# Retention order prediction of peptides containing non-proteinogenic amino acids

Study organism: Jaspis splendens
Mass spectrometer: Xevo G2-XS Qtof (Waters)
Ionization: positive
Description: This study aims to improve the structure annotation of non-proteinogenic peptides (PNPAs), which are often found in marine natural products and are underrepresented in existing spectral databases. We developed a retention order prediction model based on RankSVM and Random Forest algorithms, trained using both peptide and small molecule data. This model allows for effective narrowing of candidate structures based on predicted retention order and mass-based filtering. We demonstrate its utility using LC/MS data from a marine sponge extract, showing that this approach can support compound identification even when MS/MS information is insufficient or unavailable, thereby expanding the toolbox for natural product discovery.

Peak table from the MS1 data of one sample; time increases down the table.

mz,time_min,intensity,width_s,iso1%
245.183,3.41,4.1e2,1,-
186.953,3.42,5.4e2,1,-
141.957,3.42,4.9e2,1,-
245.195,3.42,2.9e2,1,-
215.128,3.43,2.8e2,1,-
113.962,3.43,3.3e2,1,-
96.957,3.43,3.2e2,0,-
141.960,3.43,5.6e2,5,14
245.193,3.43,2.7e2,1,-
130.967,3.44,3.0e2,2,-
186.952,3.44,4.3e2,1,-
145.927,3.44,3.5e2,1,-
96.966,3.45,3.0e2,2,-
215.123,3.46,2.4e2,3,-
89.512,3.46,2.3e2,1,-
128.949,3.46,2.7e2,1,-
145.927,3.46,2.5e2,1,-
116.110,3.47,2.3e2,0,-
236.941,3.48,2.3e2,1,-
186.951,3.48,4.3e2,1,-
221.083,3.49,2.3e2,1,-
130.966,3.50,3.3e2,1,-
98.511,3.50,3.0e2,1,-
127.074,3.50,2.4e2,1,-
145.932,3.51,2.6e2,1,-
141.961,3.52,4.8e2,1,-
186.953,3.52,4.5e2,1,-
113.962,3.52,3.2e2,3,-
90.510,3.52,2.4e2,1,-
102.091,3.53,3.8e2,1,-
130.969,3.53,3.7e2,1,-
221.082,3.54,2.6e2,2,-
130.965,3.55,4.3e2,1,-
186.960,3.56,4.8e2,2,-
128.957,3.58,3.8e2,0,-
141.957,3.59,5.8e2,4,-
96.957,3.59,2.7e2,1,-
89.509,3.60,3.7e2,1,-
221.090,3.60,2.3e2,2,-
145.930,3.61,2.6e2,1,-
